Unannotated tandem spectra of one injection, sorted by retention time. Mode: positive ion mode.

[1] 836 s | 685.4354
Strong at m/z 685.435.
Weak at m/z 121.097, 307.267, 346.242, 555.518, 585.452, 681.548, 682.605, 683.501, 683.558.

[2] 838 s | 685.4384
Strong at m/z 685.441.
Weak at m/z 101.072, 124.089, 235.203, 267.194, 549.505, 682.548, 683.472, 683.549, 683.648.

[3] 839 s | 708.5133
Strong at m/z 184.078, 439.210, 495.266, 496.265, 551.329, 607.392, 663.451, 664.469, 708.509.
Weak at m/z 608.389.

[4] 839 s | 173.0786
Strong at m/z 173.078.
Weak at m/z 117.944, 130.062, 131.063.

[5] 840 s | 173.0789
Strong at m/z 173.080.
Weak at m/z 130.048, 130.063.

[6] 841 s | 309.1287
Strong at m/z 309.127.
Weak at m/z 95.086, 121.064, 163.156, 177.166, 205.058, 238.911, 307.263.

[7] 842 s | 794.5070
Strong at m/z 794.500.
Weak at m/z 146.989, 167.979, 182.981, 184.073, 535.294, 651.536, 652.536, 791.548, 792.574.

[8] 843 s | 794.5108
Strong at m/z 794.509.
Weak at m/z 124.938, 167.979, 184.073, 185.990, 226.019, 657.522, 744.851, 751.467, 790.532.

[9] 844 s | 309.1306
Strong at m/z 309.128.
Weak at m/z 114.127, 165.160, 243.206, 244.091, 261.230, 263.128, 266.984, 307.189, 307.264.

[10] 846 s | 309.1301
Strong at m/z 307.264, 309.132.
Weak at m/z 179.068, 207.779, 243.207, 251.976, 262.221.

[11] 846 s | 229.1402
Strong at m/z 229.140.
Weak at m/z 134.965, 145.957, 163.963, 164.971, 172.089, 189.114.

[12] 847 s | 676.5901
Strong at m/z 307.261, 538.487, 673.531, 674.549, 676.586.
Weak at m/z 537.489, 607.485, 631.536, 673.459, 674.585.

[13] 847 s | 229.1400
Strong at m/z 229.140.
Weak at m/z 119.977, 141.982, 149.070, 163.965, 172.090, 184.892, 186.983.

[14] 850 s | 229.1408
Strong at m/z 229.141.
Weak at m/z 102.090, 119.976, 142.984, 145.959, 185.970, 186.983, 188.114, 189.111.

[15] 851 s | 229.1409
Strong at m/z 229.142.
Weak at m/z 101.957, 119.976, 148.086, 163.972, 165.964, 173.098, 184.892, 191.111, 196.094.

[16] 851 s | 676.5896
Strong at m/z 307.257, 339.255, 537.486, 606.547, 613.526, 631.523, 673.480, 673.540, 674.540, 676.582.

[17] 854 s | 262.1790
Strong at m/z 262.177.
Weak at m/z 170.997, 178.125, 189.091, 202.108, 219.190, 260.234.

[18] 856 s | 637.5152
Strong at m/z 635.495, 637.513.
Weak at m/z 313.258, 330.249, 339.330, 435.384, 591.517, 596.898, 634.482, 634.553.

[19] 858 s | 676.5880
Strong at m/z 673.534, 674.528, 676.588.
Weak at m/z 307.262, 308.270, 339.287, 537.491, 607.468, 613.470, 635.489.

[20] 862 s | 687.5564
Strong at m/z 687.555.
Weak at m/z 240.128, 264.267, 645.348, 667.479, 683.574, 684.575, 685.450, 685.491, 685.571.

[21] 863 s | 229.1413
Strong at m/z 229.141.
Weak at m/z 117.071, 145.954, 147.088, 172.087, 186.982, 189.117.

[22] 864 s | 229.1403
Strong at m/z 229.140.
Weak at m/z 87.088, 90.978, 119.977, 129.969, 147.984, 163.968, 186.972, 189.111, 211.131.

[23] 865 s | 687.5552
Strong at m/z 687.552.
Weak at m/z 185.990, 263.163, 330.260, 617.512, 684.506, 684.568, 685.449, 685.541, 685.583.

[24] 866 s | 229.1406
Strong at m/z 229.141.
Weak at m/z 90.975, 119.977, 127.965, 145.954, 146.075, 147.938, 163.967, 190.896.

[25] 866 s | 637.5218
Strong at m/z 634.485, 637.514.
Weak at m/z 151.150, 330.257, 331.201, 336.311, 525.493, 573.542, 635.429, 635.500.

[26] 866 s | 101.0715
Strong at m/z 101.072.
Weak at m/z 100.113, 101.107.

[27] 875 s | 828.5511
Strong at m/z 146.982, 645.483, 769.477, 828.547.
Weak at m/z 623.502, 646.492, 649.525, 770.490, 773.512, 803.228.

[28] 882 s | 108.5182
Strong at m/z 87.005, 96.012, 98.015.
Weak at m/z 78.000, 82.999, 97.009, 97.038, 99.947, 106.017.

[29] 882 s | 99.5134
Strong at m/z 88.006, 97.010, 98.007.
Weak at m/z 80.001, 83.995, 87.005, 87.944, 89.004, 92.948, 96.011.

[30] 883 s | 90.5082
Strong at m/z 78.000, 87.005, 88.006.
Weak at m/z 79.000, 80.002, 82.015, 83.999, 86.980, 89.004.

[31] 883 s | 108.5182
Strong at m/z 87.006, 96.010, 98.013.
Weak at m/z 77.999, 86.008, 97.010, 97.954, 99.947, 105.016, 106.016.

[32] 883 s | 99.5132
Strong at m/z 87.005, 88.006, 97.010.
Weak at m/z 78.001, 79.000, 79.998, 89.003, 93.004, 96.010, 98.009.

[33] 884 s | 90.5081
Strong at m/z 87.005, 88.006.
Weak at m/z 77.999, 79.001, 79.018, 82.998, 86.107, 86.942, 89.005.

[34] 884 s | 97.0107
Strong at m/z 87.004, 97.008.
Weak at m/z 79.000, 90.948, 94.011.

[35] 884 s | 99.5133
Strong at m/z 87.005, 88.006, 96.011, 97.010.
Weak at m/z 74.939, 78.004, 79.000, 89.005, 90.948, 98.007.

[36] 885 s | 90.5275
Strong at m/z 87.006, 88.005.
Weak at m/z 78.001, 79.000, 79.019, 82.996, 88.024.

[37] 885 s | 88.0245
Strong at m/z 78.001, 85.010, 86.007.

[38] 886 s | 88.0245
Strong at m/z 78.000, 86.008.
Weak at m/z 77.001, 82.999, 88.025.

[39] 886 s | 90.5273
Strong at m/z 87.005.
Weak at m/z 78.000, 79.000, 79.019, 79.997, 82.995, 88.007, 88.024.

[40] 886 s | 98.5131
Strong at m/z 87.006, 96.009.
Weak at m/z 77.972, 78.004, 79.001, 82.997, 86.005, 88.007, 95.011, 97.010.

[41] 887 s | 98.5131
Strong at m/z 87.005, 96.011.
Weak at m/z 78.000, 82.997, 86.005, 88.006, 90.010, 90.949, 95.013, 97.011.

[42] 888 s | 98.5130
Strong at m/z 87.005, 96.010.
Weak at m/z 78.001, 79.002, 86.007, 88.005, 88.022, 90.946, 95.014, 97.013.

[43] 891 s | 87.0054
Strong at m/z 77.003, 82.981, 82.997, 84.015, 87.004.

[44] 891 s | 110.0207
Strong at m/z 87.005, 96.010, 99.014.
Weak at m/z 78.001, 86.008, 88.005, 95.012, 98.015, 99.950, 108.019.

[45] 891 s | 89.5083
Strong at m/z 87.005.
Weak at m/z 78.000, 86.008, 88.004.

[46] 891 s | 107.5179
Strong at m/z 86.009, 93.022, 98.016.
Weak at m/z 77.002, 84.015, 86.997, 88.951, 95.011, 96.012, 104.017.

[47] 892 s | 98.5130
Strong at m/z 87.006, 96.010.
Weak at m/z 77.002, 78.000, 82.997, 86.007, 86.881, 90.009, 90.947, 95.010.

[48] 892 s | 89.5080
Strong at m/z 87.005.
Weak at m/z 77.002, 78.001, 82.999, 86.008.

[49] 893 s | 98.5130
Strong at m/z 87.005, 96.010.
Weak at m/z 77.001, 78.001, 82.998, 86.007, 90.011, 90.948, 95.012, 97.012.

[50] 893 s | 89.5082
Strong at m/z 87.005.
Weak at m/z 78.001, 86.008.

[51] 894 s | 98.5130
Strong at m/z 87.005, 96.011.
Weak at m/z 78.000, 82.998, 86.008, 88.005, 90.950, 95.012, 95.987, 97.011.

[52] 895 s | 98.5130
Strong at m/z 87.006, 96.010.
Weak at m/z 78.000, 83.000, 86.005, 88.005, 90.949, 91.067, 95.012, 97.011.

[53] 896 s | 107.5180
Strong at m/z 77.004, 86.006, 87.006, 93.022, 95.012.
Weak at m/z 75.012, 95.975, 96.008, 100.994, 102.030.

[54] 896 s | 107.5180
Strong at m/z 86.008, 87.007, 93.021, 95.013.
Weak at m/z 77.003, 78.001, 84.020, 96.010, 97.955, 98.000.

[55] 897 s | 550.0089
Strong at m/z 115.960, 526.994, 527.497.
Weak at m/z 113.964, 133.971, 227.927, 525.992, 526.494, 528.001, 538.509.

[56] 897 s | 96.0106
Strong at m/z 87.006, 96.011.
Weak at m/z 75.011, 78.000, 85.009, 86.008, 88.009, 88.953, 90.949, 92.010.

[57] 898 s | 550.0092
Strong at m/z 526.993, 527.493, 538.503.
Weak at m/z 74.935, 115.959, 133.971, 525.995, 527.992, 539.004, 539.505.

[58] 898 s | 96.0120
Strong at m/z 87.006.
Weak at m/z 77.001, 78.001, 83.013, 85.007, 86.007, 88.006, 90.950, 94.015, 96.011.

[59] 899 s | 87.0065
Strong at m/z 87.006.
Weak at m/z 78.001, 79.942, 81.036, 81.939, 82.947, 84.962.

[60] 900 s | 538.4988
Strong at m/z 355.189, 493.122, 510.008, 515.140, 516.141, 519.006.
Weak at m/z 329.174, 397.760, 496.739, 513.130.

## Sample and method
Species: Mus musculus
Instrument: maXis
Method: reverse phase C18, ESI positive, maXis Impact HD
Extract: ethanol-water (9:1)
Strain: C57Bl/6
Time: 11 months
Genotype: wild type
Material: feces
Health: NASH, obesity, HCC
Treatment: high-fat diet
Antibiotics: none
Project: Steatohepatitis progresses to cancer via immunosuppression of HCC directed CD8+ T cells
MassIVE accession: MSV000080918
